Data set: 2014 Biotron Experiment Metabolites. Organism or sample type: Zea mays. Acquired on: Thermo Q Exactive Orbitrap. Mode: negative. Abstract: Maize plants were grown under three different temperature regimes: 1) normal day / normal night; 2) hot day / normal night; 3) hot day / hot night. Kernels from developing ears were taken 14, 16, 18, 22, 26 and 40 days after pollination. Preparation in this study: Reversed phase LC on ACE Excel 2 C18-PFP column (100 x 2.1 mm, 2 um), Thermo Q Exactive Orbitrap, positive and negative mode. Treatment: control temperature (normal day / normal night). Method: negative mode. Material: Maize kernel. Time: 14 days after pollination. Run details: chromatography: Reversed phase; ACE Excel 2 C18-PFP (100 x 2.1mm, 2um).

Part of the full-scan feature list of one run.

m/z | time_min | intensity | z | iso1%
390.0806 | 7.56 | 4.3e4 | - | -
438.0906 | 7.57 | 2.8e5 | - | -
827.1743 | 7.57 | 2.2e5 | 1 | 37
741.1979 | 7.57 | 9.9e4 | - | -
115.0399 | 7.57 | 8.8e4 | - | -
821.1590 | 7.57 | 2.4e5 | 1 | 43
238.8915 | 7.57 | 2.1e5 | - | -
684.1796 | 7.57 | 1.4e5 | - | -
469.0261 | 7.57 | 9.1e4 | 1 | 16
776.1600 | 7.57 | 4.8e4 | - | -
355.0670 | 7.58 | 4.6e5 | 1 | 15
293.1241 | 7.58 | 3.2e5 | 1 | 18
368.8319 | 7.58 | 7.0e4 | - | -
781.1682 | 7.58 | 4.2e5 | - | -
181.0506 | 7.58 | 3.4e5 | 1 | 11
458.0933 | 7.58 | 2.5e5 | 1 | 25
692.2410 | 7.58 | 1.3e5 | - | -
662.2316 | 7.58 | 1.1e5 | 1 | 36
791.1245 | 7.58 | 9.8e4 | - | -
452.0755 | 7.58 | 9.7e4 | 1 | 36
899.2560 | 7.58 | 8.4e4 | 1 | 53
724.1723 | 7.58 | 7.6e4 | 1 | 22
367.3614 | 7.58 | 5.2e4 | - | -
546.0425 | 7.58 | 4.8e4 | - | -
162.0549 | 7.59 | 2.1e5 | 1 | 15
432.0690 | 7.59 | 1.8e5 | 1 | 22
133.0142 | 7.59 | 1.5e5 | - | -
775.1585 | 7.59 | 1.2e5 | - | -
131.0714 | 7.59 | 8.1e4 | - | -
781.1216 | 7.59 | 6.2e4 | - | -
450.0804 | 7.59 | 5.7e4 | - | -
468.0227 | 7.59 | 3.4e5 | - | -
323.1345 | 7.59 | 2.8e5 | 1 | 13
431.0936 | 7.59 | 2.1e5 | 1 | 23
835.1798 | 7.59 | 1.4e5 | 1 | 43
191.0195 | 7.59 | 1.1e5 | - | -
102.9753 | 7.59 | 9.4e4 | - | -
857.1648 | 7.59 | 7.6e4 | - | -
685.1820 | 7.59 | 5.9e4 | - | -
528.0565 | 7.59 | 4.8e4 | - | -
817.1447 | 7.59 | 4.5e4 | - | -
288.9752 | 7.59 | 4.5e4 | - | -
480.0762 | 7.59 | 4.4e4 | - | -
206.0453 | 7.60 | 2.5e5 | - | -
782.1723 | 7.60 | 1.3e5 | 1 | 32
430.0721 | 7.60 | 6.3e4 | - | -
447.4883 | 7.60 | 5.3e4 | - | -
823.1596 | 7.60 | 5.2e4 | - | -
452.0597 | 7.60 | 8.0e4 | - | -
248.0594 | 7.60 | 4.4e4 | - | -
325.0962 | 7.61 | 2.9e5 | - | -
694.2013 | 7.61 | 1.1e5 | 1 | 41
889.1433 | 7.61 | 4.7e4 | - | -
178.9571 | 7.62 | 8.8e4 | - | -
228.0267 | 7.62 | 4.5e4 | - | -
88.9876 | 7.62 | 2.3e5 | - | -
895.1619 | 7.62 | 7.6e4 | 1 | 43
439.0940 | 7.62 | 5.0e4 | - | -
426.0571 | 7.63 | 3.8e5 | 1 | 19
505.0779 | 7.63 | 1.5e5 | - | -
128.9749 | 7.63 | 6.2e4 | - | -
225.0767 | 7.63 | 4.9e4 | - | -
687.2147 | 7.64 | 7.3e4 | 1 | 42
153.0191 | 7.64 | 4.4e4 | - | -
572.0618 | 7.65 | 2.2e5 | 1 | 19
102.9565 | 7.65 | 1.9e5 | - | -
520.0383 | 7.65 | 1.6e5 | 1 | 20
526.0556 | 7.65 | 1.3e5 | 1 | 20
389.1813 | 7.65 | 9.8e4 | 1 | 22
588.0260 | 7.65 | 5.7e4 | - | -
494.0436 | 7.65 | 7.2e4 | 1 | 23
640.0491 | 7.65 | 6.0e4 | - | -
327.1084 | 7.65 | 4.7e4 | - | -
270.0440 | 7.65 | 4.4e4 | - | -
598.1400 | 7.66 | 4.8e4 | - | -
387.1287 | 7.66 | 4.5e4 | - | -
357.1192 | 7.66 | 4.3e4 | - | -
427.0847 | 7.67 | 2.0e5 | 1 | 23
473.0910 | 7.67 | 1.4e5 | 1 | 21
170.9414 | 7.67 | 7.4e4 | - | -
395.0747 | 7.68 | 5.4e4 | - | -
197.9399 | 7.68 | 4.5e4 | - | -
112.9724 | 7.68 | 4.7e4 | - | -
435.0516 | 7.69 | 8.2e4 | - | -
367.0646 | 7.69 | 2.6e5 | - | -
89.0240 | 7.69 | 2.3e5 | - | -
414.1181 | 7.69 | 2.0e5 | - | -
137.0243 | 7.69 | 1.4e5 | - | -
293.1241 | 7.70 | 4.4e5 | 1 | 15
88.9875 | 7.70 | 2.1e5 | - | -
361.1122 | 7.70 | 7.1e4 | - | -
386.0962 | 7.70 | 6.7e4 | - | -
189.8889 | 7.71 | 7.5e4 | - | -
676.2087 | 7.71 | 6.4e4 | 1 | 32
318.1094 | 7.72 | 4.7e5 | 1 | 20
342.0765 | 7.72 | 2.3e5 | 1 | 17
336.0588 | 7.72 | 7.9e4 | - | -
205.0949 | 7.72 | 5.6e4 | - | -
398.1088 | 7.72 | 2.7e5 | 1 | 18
203.0822 | 7.72 | 2.5e5 | 1 | 13
352.1032 | 7.72 | 2.2e5 | - | -
206.1012 | 7.72 | 1.9e5 | 1 | 12
273.0822 | 7.72 | 1.6e5 | - | -
420.0909 | 7.72 | 1.1e5 | 1 | 18
333.0407 | 7.72 | 9.2e4 | - | -
407.0451 | 7.72 | 8.2e4 | 1 | 15
341.0695 | 7.72 | 6.1e4 | - | -
544.8886 | 7.72 | 5.9e4 | - | -
401.0274 | 7.72 | 4.8e4 | - | -
339.0571 | 7.73 | 3.0e5 | 1 | 17
129.9757 | 7.73 | 9.4e4 | - | -
410.0627 | 7.73 | 6.5e4 | - | -
358.1136 | 7.73 | 4.3e4 | - | -
75.0081 | 7.73 | 1.3e5 | - | -
337.1498 | 7.74 | 1.3e5 | 1 | 16
157.0115 | 7.74 | 7.7e4 | - | -
164.9474 | 7.75 | 9.1e4 | - | -
154.9960 | 7.76 | 5.3e4 | - | -
145.0869 | 7.77 | 1.3e5 | - | -
84.9902 | 7.77 | 4.9e4 | - | -
152.9783 | 7.78 | 3.5e5 | 1 | 3
172.9370 | 7.78 | 2.3e5 | - | -
455.0975 | 7.78 | 1.0e5 | 1 | 21
213.0741 | 7.78 | 5.4e4 | - | -
300.9022 | 7.78 | 5.3e4 | - | -
196.9411 | 7.78 | 5.0e4 | - | -
334.9105 | 7.78 | 4.6e4 | - | -
409.1250 | 7.78 | 6.1e4 | - | -
322.9140 | 7.78 | 4.6e4 | - | -
102.9565 | 7.79 | 4.5e5 | - | -
96.9597 | 7.79 | 2.0e5 | - | -
260.8731 | 7.79 | 4.9e4 | - | -
113.9887 | 7.79 | 2.9e5 | - | -
154.9282 | 7.79 | 6.0e4 | - | -
320.8857 | 7.80 | 5.2e4 | - | -
146.9610 | 7.81 | 1.5e5 | - | -
343.1034 | 7.81 | 9.9e4 | 1 | 13
254.9262 | 7.81 | 9.8e4 | - | -
207.9311 | 7.81 | 6.2e4 | - | -
280.0825 | 7.81 | 6.0e4 | - | -
240.9290 | 7.81 | 4.3e4 | - | -
143.0349 | 7.82 | 2.3e5 | 1 | 7
178.9774 | 7.82 | 5.8e4 | - | -
111.0086 | 7.82 | 1.3e5 | - | -
180.9236 | 7.82 | 6.1e4 | - | -
132.8677 | 7.83 | 4.6e5 | - | -
134.8651 | 7.83 | 2.7e5 | - | -
518.0891 | 7.83 | 1.1e5 | 1 | 21
112.9822 | 7.83 | 8.9e4 | - | -
426.1410 | 7.83 | 4.7e4 | - | -
420.1406 | 7.83 | 4.6e4 | - | -
293.1146 | 7.84 | 1.4e5 | 1 | 21
399.1041 | 7.84 | 9.7e4 | 1 | 17
598.0873 | 7.85 | 8.1e4 | 1 | 49
742.1135 | 7.85 | 7.3e4 | 1 | 35
666.0742 | 7.85 | 6.2e4 | 1 | 37
674.1240 | 7.85 | 3.4e5 | 1 | 30
602.1243 | 7.85 | 2.2e5 | 1 | 29
174.0554 | 7.85 | 1.8e5 | - | -
748.1297 | 7.85 | 1.5e5 | 1 | 39
664.1264 | 7.85 | 1.1e5 | 1 | 29
566.1481 | 7.85 | 1.1e5 | 1 | 28
628.1232 | 7.85 | 9.7e4 | 1 | 30
696.1085 | 7.85 | 7.5e4 | 1 | 31
670.1127 | 7.85 | 7.1e4 | 1 | 32
434.0861 | 7.85 | 6.8e4 | - | -
764.0934 | 7.85 | 6.4e4 | - | -
561.1571 | 7.85 | 5.9e4 | - | -
588.1313 | 7.85 | 5.6e4 | - | -
562.1317 | 7.85 | 5.3e4 | 1 | 34
644.0924 | 7.85 | 4.5e4 | 1 | 20
588.1579 | 7.85 | 4.2e4 | 1 | 22
596.1377 | 7.86 | 2.7e5 | 1 | 25
341.1077 | 7.86 | 4.9e4 | - | -
804.2465 | 7.86 | 6.4e4 | 1 | 34
512.2125 | 7.87 | 1.2e5 | 1 | 24
674.2653 | 7.87 | 8.0e4 | - | -
429.1010 | 7.88 | 2.0e5 | 1 | 17
243.0844 | 7.88 | 1.2e5 | - | -
397.0898 | 7.88 | 5.0e4 | - | -
475.1073 | 7.88 | 2.2e5 | 1 | 20
391.1239 | 7.88 | 7.8e4 | - | -
537.2188 | 7.88 | 6.3e4 | 1 | 27
497.0888 | 7.88 | 6.0e4 | - | -
650.1314 | 7.90 | 2.4e5 | - | -
644.2551 | 7.90 | 9.0e4 | 1 | 33
644.1152 | 7.90 | 7.5e4 | - | -
572.1140 | 7.90 | 6.6e4 | - | -
718.1188 | 7.90 | 4.7e4 | - | -
504.1278 | 7.90 | 3.7e5 | 1 | 29
566.1268 | 7.90 | 5.8e4 | 1 | 27
531.1471 | 7.90 | 4.5e4 | - | -
91.0031 | 7.91 | 1.3e5 | - | -
421.1647 | 7.91 | 8.8e4 | 1 | 19
405.0795 | 7.92 | 2.1e5 | 1 | 23
431.1189 | 7.92 | 1.4e5 | 1 | 22
506.1230 | 7.92 | 1.0e5 | - | -
651.1349 | 7.92 | 5.9e4 | - | -
385.1134 | 7.92 | 6.4e4 | - | -
395.0465 | 7.95 | 6.5e4 | - | -
